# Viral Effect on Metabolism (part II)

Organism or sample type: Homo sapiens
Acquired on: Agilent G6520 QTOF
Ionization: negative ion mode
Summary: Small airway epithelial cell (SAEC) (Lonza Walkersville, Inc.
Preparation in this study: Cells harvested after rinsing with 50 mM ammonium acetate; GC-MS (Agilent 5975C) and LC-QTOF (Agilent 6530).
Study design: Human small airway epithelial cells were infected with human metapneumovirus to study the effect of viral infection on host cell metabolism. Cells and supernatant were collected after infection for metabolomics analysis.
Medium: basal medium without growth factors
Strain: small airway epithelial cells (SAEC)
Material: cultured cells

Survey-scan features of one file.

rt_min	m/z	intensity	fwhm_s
16.67	605.996	1.0e3	207
16.67	295.000	1.0e3	27
16.68	532.281	9.6e2	12
16.70	176.980	1.1e3	42
16.72	132.998	1.2e3	56
16.72	565.317	1.1e3	11
16.72	280.982	1.0e3	20
16.73	118.952	2.0e3	22
16.73	291.031	1.9e3	16
16.73	196.928	1.4e3	17
16.73	134.927	1.2e3	17
16.73	216.926	1.2e3	17
16.75	181.010	1.9e3	10
16.75	531.272	1.7e3	23
16.75	533.260	9.4e2	42
16.77	505.260	1.3e3	27
16.78	176.933	1.0e3	18
16.80	234.913	1.4e3	16
16.82	317.057	2.4e3	9
16.82	281.247	8.8e2	174
16.83	253.217	1.0e3	63
16.85	649.099	1.6e3	12
16.85	237.090	9.4e2	14
16.86	418.250	1.1e3	21
16.88	285.044	1.8e3	57
16.93	134.972	9.0e2	20
16.95	156.947	1.3e3	39
16.95	423.282	9.0e2	8
16.96	463.290	1.7e3	33
16.96	445.289	1.0e3	12
16.98	292.890	9.8e2	19
17.00	461.288	1.6e3	64
17.00	209.071	1.0e3	15
17.01	475.294	9.7e2	10
17.03	235.181	1.4e3	80
17.03	263.037	1.1e3	28
17.05	417.273	1.1e3	9
17.06	511.301	9.2e2	7
17.08	253.021	2.0e3	30
17.08	477.330	1.1e3	32
17.10	188.938	1.5e3	23
17.10	336.895	1.2e3	77
17.11	473.282	2.5e3	106
17.11	365.233	1.5e3	51
17.11	400.005	1.5e3	11
17.11	297.202	1.0e3	67
17.11	359.202	8.9e2	15
17.13	176.928	9.9e2	13
17.15	199.171	1.1e3	15
17.18	156.949	1.5e3	14
17.21	475.297	1.1e3	10
17.25	210.916	1.6e3	49
17.25	261.071	9.5e2	13
17.26	275.102	9.7e2	10
17.31	249.021	2.5e3	51
17.31	186.995	1.5e3	8
17.31	591.339	1.4e3	22
17.31	330.989	9.7e2	36
17.31	112.986	8.8e2	31
17.33	418.256	1.1e3	11
17.33	477.326	9.9e2	36
17.35	227.202	1.6e3	106
17.36	285.047	2.2e3	13
17.36	175.163	1.2e3	80
17.36	624.406	1.1e3	44
17.38	304.170	1.4e3	81
17.38	297.201	1.1e3	82
17.38	202.055	1.1e3	19
17.38	133.001	9.2e2	10
17.40	292.892	1.3e3	26
17.40	263.038	1.1e3	38
17.40	253.071	1.1e3	17
17.41	347.208	1.1e3	10
17.43	365.236	1.3e3	7
17.43	347.038	9.5e2	11
17.45	609.352	1.5e3	113
17.45	487.279	1.3e3	66
17.45	337.233	1.1e3	87
17.46	389.266	9.7e2	16
17.46	286.074	9.2e2	13
17.46	325.021	9.0e2	10
17.48	186.991	1.3e3	8
17.48	198.956	1.0e3	38
17.48	418.251	9.5e2	31
17.50	284.267	1.9e3	99
17.50	304.078	1.5e3	10
17.50	196.994	1.2e3	29
17.50	255.025	9.8e2	55
17.53	600.376	8.8e2	44
17.53	215.033	8.8e2	11
17.55	364.238	1.5e3	83
17.55	275.107	1.1e3	18
17.56	445.283	9.8e2	31
17.56	485.256	8.9e2	19
17.58	156.947	1.7e3	10
17.58	234.922	1.1e3	35
17.58	271.084	9.0e2	7
17.60	463.285	1.6e3	21
17.60	297.206	1.1e3	7
17.60	608.383	1.0e3	232
17.61	347.210	1.1e3	12
17.63	132.997	1.1e3	26
17.65	325.019	9.5e2	9
17.66	391.251	1.4e3	174
17.68	247.051	1.9e3	8
17.68	275.017	1.4e3	9
17.68	448.271	1.3e3	77
17.68	205.053	1.1e3	65
17.70	188.939	1.5e3	33
17.70	192.903	1.4e3	53
17.70	291.214	9.5e2	51
17.71	450.313	1.6e3	81
17.73	253.070	1.1e3	14
17.75	175.163	1.3e3	25
17.78	111.009	2.1e3	11
17.78	475.300	1.3e3	30
17.78	565.320	1.1e3	57
17.80	294.994	1.1e3	8
17.80	474.281	1.0e3	11
17.80	196.037	9.9e2	10
17.80	780.031	9.1e2	16
17.80	219.017	9.0e2	12
17.81	176.930	1.0e3	34
17.81	419.273	8.9e2	7
17.83	591.335	1.4e3	124
17.83	448.267	1.2e3	7
17.83	232.177	1.0e3	11
17.85	463.289	1.6e3	9
17.88	461.287	1.6e3	22
17.88	511.292	9.4e2	13
17.90	742.065	1.1e3	10
17.91	601.007	1.6e3	12
17.91	325.022	8.8e2	17
17.93	227.201	1.3e3	34
17.93	237.090	9.2e2	25
17.95	583.343	1.3e3	25
17.95	409.283	1.1e3	7
17.95	199.170	1.1e3	45
17.95	115.076	9.7e2	125
17.95	419.266	9.5e2	18
17.96	402.993	1.2e3	11
17.96	263.039	1.0e3	14
17.96	474.282	9.6e2	13
17.96	117.000	9.4e2	11
17.96	198.954	9.2e2	30
17.96	616.980	9.2e2	10
17.98	477.333	1.1e3	45
18.00	603.350	9.2e2	63
18.05	336.895	1.2e3	7
18.05	253.068	9.0e2	6
18.06	312.986	8.9e2	17
18.08	1034.987	1.8e3	4
18.08	957.970	1.1e3	8
18.08	184.985	1.0e3	9
18.08	241.218	1.0e3	65
18.08	404.231	1.0e3	98
18.08	499.277	9.1e2	67
18.10	210.916	1.9e3	43
18.10	188.937	1.5e3	9
18.11	489.279	1.9e3	44
18.11	359.201	1.2e3	54
18.11	253.071	1.1e3	13
18.11	271.079	9.3e2	16
18.13	129.019	2.5e3	11
18.13	624.406	1.1e3	88
18.13	202.053	9.7e2	81
18.15	186.990	1.2e3	19
18.15	253.217	9.0e2	27
18.16	209.069	1.6e3	169
18.16	233.923	1.5e3	24
18.16	583.345	1.2e3	18
18.18	249.022	2.4e3	37
18.18	599.378	1.9e3	354
18.18	176.980	1.1e3	21
18.20	325.019	1.3e3	41
18.20	235.183	1.0e3	9
18.20	490.302	9.7e2	13
18.21	461.287	1.7e3	50
18.21	609.352	1.4e3	88
18.21	188.939	1.3e3	121
18.21	227.201	1.2e3	117
18.21	347.210	1.2e3	90
18.21	186.986	1.1e3	7
18.25	174.059	1.7e3	249
18.25	475.297	1.3e3	45
18.26	247.053	2.4e3	22
18.26	463.292	1.5e3	22
18.26	235.181	1.3e3	197
18.26	417.270	1.0e3	204
18.28	285.045	2.1e3	58
18.30	487.280	1.3e3	91
18.31	375.178	1.0e3	25
18.31	445.287	9.6e2	8
18.31	168.988	9.5e2	9
18.31	310.901	9.1e2	34
18.35	230.988	9.5e2	20
18.36	450.314	2.1e3	188
18.36	448.270	1.3e3	42
18.36	304.172	9.6e2	18
18.38	271.083	9.3e2	24
18.40	186.991	1.0e3	9
18.40	132.997	1.0e3	27
18.41	253.070	1.3e3	9
18.41	275.105	1.0e3	126
18.45	192.906	9.5e2	11
18.46	415.281	9.2e2	21
18.48	247.054	2.5e3	25
18.50	463.287	1.7e3	21
18.50	297.202	1.4e3	21
18.51	304.168	9.7e2	13
18.51	431.274	9.1e2	52
18.55	424.977	1.6e3	11
18.56	210.917	1.6e3	33
18.56	286.909	9.7e2	5
18.56	625.399	9.2e2	37
18.58	423.277	1.6e3	232
18.58	383.999	1.4e3	12
18.60	583.342	1.1e3	18
18.61	116.999	1.0e3	20
18.65	158.926	1.0e3	17
18.65	291.213	9.2e2	8
18.66	469.984	1.5e3	12
18.66	477.328	9.0e2	5
18.68	197.036	1.3e3	29
18.70	503.998	2.3e3	10
18.70	485.961	1.3e3	14
18.70	525.975	1.0e3	11
18.71	440.038	1.4e3	12
18.71	365.234	1.4e3	40
18.73	463.295	1.3e3	7
18.75	346.055	1.9e3	11
18.75	430.247	9.0e2	26
18.75	436.282	8.9e2	73
18.75	418.250	8.9e2	12
18.76	499.274	9.3e2	6
18.78	198.954	1.2e3	17
18.80	208.935	1.3e3	49
18.80	477.329	1.1e3	20
18.80	253.070	9.5e2	5
18.81	473.281	2.6e3	84
18.81	583.336	1.3e3	13
18.81	176.932	1.1e3	8
18.81	414.257	8.8e2	12
18.83	582.369	2.1e3	415
18.83	489.269	1.7e3	7
18.83	271.023	9.4e2	29
18.86	241.216	9.4e2	36
18.88	499.267	9.4e2	6
18.90	249.023	2.3e3	61
18.90	448.271	1.2e3	18
18.91	132.997	1.2e3	46
18.91	234.920	9.9e2	47
18.93	375.179	1.1e3	42
18.95	196.994	1.2e3	55
18.95	263.038	1.1e3	56
18.95	475.299	1.1e3	106
18.95	232.179	9.9e2	35
18.95	460.309	9.0e2	9
18.96	214.910	9.2e2	22
18.96	318.147	9.1e2	35
18.96	205.054	8.9e2	56
18.98	391.250	1.5e3	137
18.98	489.276	1.5e3	10
18.98	463.284	1.5e3	4
19.01	364.237	1.7e3	108
19.03	134.971	1.2e3	65
19.05	176.930	1.2e3	69
19.06	365.229	1.5e3	13
19.06	461.290	1.5e3	16
19.08	285.046	2.6e3	91
19.08	175.163	1.3e3	157
19.08	418.252	9.4e2	20
19.08	392.246	9.3e2	23
19.08	515.279	8.8e2	12
19.10	210.916	1.9e3	22
19.10	409.278	1.3e3	255
19.10	198.955	1.1e3	34
19.10	304.170	9.9e2	111
19.11	233.923	1.5e3	8
19.11	477.333	1.2e3	24
19.11	291.214	1.1e3	97
19.13	253.217	9.9e2	86
19.18	257.924	1.1e3	101
19.20	216.050	1.9e3	5
19.20	172.061	1.3e3	11
19.20	380.002	1.2e3	8
19.21	463.289	1.6e3	13
19.21	364.025	1.1e3	9
19.21	117.000	1.1e3	15
19.21	115.077	8.9e2	69
19.23	419.273	1.1e3	61
19.23	624.412	1.1e3	13
19.23	368.998	1.0e3	12
19.25	234.923	1.2e3	53
19.30	199.170	9.2e2	41
19.31	983.999	1.2e3	32
19.31	191.020	1.1e3	63
19.31	359.201	1.0e3	63
19.31	360.970	9.8e2	12
19.31	98.950	9.4e2	7
19.33	310.898	1.2e3	10
19.35	297.202	1.1e3	57
19.35	515.291	8.9e2	9
19.38	214.914	9.2e2	34
19.38	274.882	9.2e2	11
19.38	255.025	8.8e2	31
19.40	448.274	1.0e3	10
19.40	337.234	9.8e2	55
19.41	583.344	1.4e3	43
19.41	565.322	1.0e3	98
19.43	318.261	2.0e3	299
19.43	499.277	9.5e2	22
19.45	463.292	1.6e3	32
19.46	284.267	1.6e3	77
19.48	463.996	2.3e3	12
19.48	365.234	1.5e3	11
19.50	318.263	1.6e3	14
19.50	448.269	1.2e3	10
19.50	347.213	1.0e3	46
19.51	403.554	2.5e3	10
19.51	489.279	1.4e3	22
19.53	479.972	1.2e3	13
19.55	234.920	1.4e3	13
19.60	241.217	9.0e2	38
19.63	583.336	1.4e3	14
19.63	325.019	1.3e3	53
19.63	624.410	9.7e2	6
19.66	132.997	1.1e3	44
19.68	220.886	1.0e3	9
19.68	445.290	1.0e3	16
19.70	186.981	1.2e3	9
19.70	176.980	9.8e2	93
19.70	511.296	8.9e2	19
19.71	474.277	9.9e2	18
19.73	196.993	1.3e3	22
19.75	364.238	1.8e3	182
19.75	583.347	1.1e3	7
19.75	487.281	1.1e3	55
19.76	285.096	2.2e3	9
19.78	419.272	1.2e3	34
19.78	625.400	9.8e2	13
19.81	461.287	1.4e3	113
19.81	263.038	9.6e2	23
19.83	347.209	1.2e3	12
19.83	275.106	9.2e2	38
19.85	608.378	9.7e2	13
19.86	359.202	9.3e2	40
19.88	481.975	1.9e3	9
19.88	325.022	1.1e3	9
19.88	271.022	8.9e2	9
19.90	463.286	1.4e3	16
19.91	276.222	1.9e3	339
19.91	583.344	1.3e3	33
19.91	253.071	1.1e3	43
19.91	744.080	9.1e2	10
19.91	499.272	8.8e2	29
19.93	196.996	1.1e3	20
19.95	325.020	1.2e3	108
19.95	335.901	9.5e2	67
19.98	249.026	2.0e3	12
19.98	288.909	1.2e3	54
20.00	463.295	1.5e3	16
20.01	448.268	1.2e3	56
20.01	474.280	9.0e2	21
20.05	259.921	9.9e2	85
20.06	209.070	1.2e3	27
20.08	591.335	1.3e3	82
20.08	325.017	1.2e3	7
20.08	347.211	1.0e3	52
20.10	253.022	2.2e3	12
20.10	312.986	1.3e3	128
20.10	297.199	1.2e3	7
20.11	463.968	1.1e3	11
20.11	504.937	9.9e2	10
20.15	297.202	1.2e3	37
20.16	419.272	1.2e3	29
20.16	463.285	1.2e3	12
20.18	247.052	2.5e3	36
20.18	286.912	1.5e3	40
20.18	489.276	1.1e3	6
20.20	609.352	1.6e3	74
20.20	565.927	1.3e3	12
20.23	543.942	2.3e3	15
20.23	516.021	1.2e3	12
20.23	605.996	9.2e2	66
20.25	473.278	2.1e3	21
20.25	587.969	1.1e3	14
20.25	263.041	9.8e2	13
20.26	337.234	1.1e3	18
20.26	259.922	9.5e2	10
20.26	132.999	9.4e2	10
20.28	209.067	1.2e3	11
20.30	549.943	1.5e3	14
20.30	415.279	8.8e2	59
20.31	463.293	1.4e3	8
20.31	116.998	9.1e2	11
20.33	137.936	8.9e2	117
20.36	780.027	1.1e3	166
20.36	487.282	9.6e2	22
20.38	475.292	1.1e3	10
